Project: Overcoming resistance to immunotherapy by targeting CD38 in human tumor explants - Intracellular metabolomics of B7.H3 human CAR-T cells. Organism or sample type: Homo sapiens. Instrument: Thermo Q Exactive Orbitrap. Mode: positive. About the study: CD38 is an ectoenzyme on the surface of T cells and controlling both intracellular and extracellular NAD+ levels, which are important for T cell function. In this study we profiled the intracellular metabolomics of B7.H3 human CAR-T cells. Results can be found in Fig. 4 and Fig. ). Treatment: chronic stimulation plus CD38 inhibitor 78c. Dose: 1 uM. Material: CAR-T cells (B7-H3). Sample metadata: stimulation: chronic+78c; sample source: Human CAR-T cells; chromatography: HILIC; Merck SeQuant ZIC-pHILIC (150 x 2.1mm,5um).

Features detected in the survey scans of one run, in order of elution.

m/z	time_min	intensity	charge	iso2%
211.119	1.56	1.3e6	-	-
209.104	1.56	1.3e6	-	-
116.082	1.56	1.2e6	-	-
153.114	1.56	1.2e6	-	-
189.114	1.56	1.2e6	-	-
188.093	1.56	1.2e6	-	-
130.098	1.56	1.2e6	-	-
218.104	1.56	1.2e6	-	-
216.125	1.56	1.2e6	-	-
161.082	1.56	1.2e6	-	-
139.087	1.56	1.1e6	-	-
183.124	1.56	1.1e6	-	-
223.119	1.56	1.1e6	-	-
142.061	1.56	1.1e6	-	-
222.135	1.56	1.1e6	-	-
259.130	1.56	1.0e6	-	-
129.102	1.56	1.0e6	-	-
195.124	1.56	1.0e6	-	-
124.051	1.56	9.9e5	-	-
168.077	1.56	9.6e5	-	-
229.120	1.56	9.4e5	-	-
192.125	1.56	9.3e5	-	-
219.099	1.56	9.3e5	-	-
134.072	1.56	9.2e5	-	-
204.125	1.56	9.2e5	-	-
180.113	1.56	9.2e5	-	-
144.077	1.56	8.6e5	-	-
221.104	1.56	8.6e5	-	-
233.115	1.56	8.5e5	-	-
180.088	1.56	8.3e5	-	-
224.114	1.56	8.1e5	-	-
247.130	1.56	8.0e5	-	-
238.130	1.56	7.9e5	-	-
146.093	1.56	7.8e5	-	-
177.077	1.56	7.6e5	-	-
187.098	1.56	7.6e5	-	-
192.088	1.56	7.5e5	-	-
143.082	1.56	7.5e5	-	-
196.108	1.56	7.5e5	-	-
182.104	1.56	7.4e5	-	-
246.135	1.56	7.0e5	-	-
156.113	1.56	6.9e5	-	-
203.093	1.56	6.5e5	-	-
244.120	1.56	6.4e5	-	-
222.099	1.56	6.3e5	-	-
231.136	1.56	6.1e5	-	-
603.536	1.56	6.1e5	-	-
155.082	1.56	6.0e5	-	-
113.082	1.56	6.0e5	-	-
171.088	1.56	5.9e5	-	-
207.088	1.56	5.9e5	-	-
214.109	1.56	5.9e5	-	-
887.565	1.56	5.8e5	-	-
230.104	1.56	5.6e5	-	-
152.119	1.56	5.4e5	-	-
141.102	1.56	5.3e5	-	-
241.120	1.56	5.2e5	-	-
248.115	1.56	5.1e5	-	-
166.109	1.56	5.0e5	-	-
228.124	1.56	4.8e5	-	-
174.078	1.56	4.7e5	-	-
127.050	1.56	4.5e5	-	-
252.109	1.56	4.3e5	-	-
601.521	1.56	3.1e5	-	-
902.576	1.58	1.1e6	-	-
885.549	1.58	3.3e5	1	-
638.338	1.60	1.7e6	1	-
774.545	1.60	1.4e6	1	-
621.311	1.60	9.8e5	1	-
836.546	1.60	8.9e5	1	-
629.551	1.60	7.7e5	1	-
538.521	1.60	7.0e5	1	-
934.641	1.60	6.1e5	-	-
788.547	1.60	6.0e5	-	-
682.364	1.60	5.7e5	-	-
625.519	1.60	4.5e5	-	-
930.607	1.60	4.2e5	-	-
716.525	1.60	3.8e5	-	-
72.703	1.60	3.6e5	-	-
878.574	1.60	3.6e5	-	-
906.606	1.62	1.7e6	1	22
816.590	1.62	1.7e6	1	-
627.535	1.62	1.4e6	1	-
778.574	1.62	1.4e6	1	-
125.090	1.62	1.2e6	-	-
554.177	1.62	1.2e6	1	-
702.214	1.62	1.2e6	1	39
680.481	1.62	1.2e6	1	-
860.617	1.62	1.1e6	1	-
838.561	1.62	1.0e6	1	-
722.513	1.62	1.0e6	-	-
663.455	1.62	9.4e5	1	-
880.590	1.62	8.8e5	1	-
812.547	1.62	7.8e5	-	-
782.604	1.62	7.2e5	-	-
777.233	1.62	7.0e5	3	-
804.554	1.62	6.6e5	-	-
738.543	1.62	6.2e5	1	-
689.559	1.62	6.0e5	-	-
830.569	1.62	6.0e5	1	-
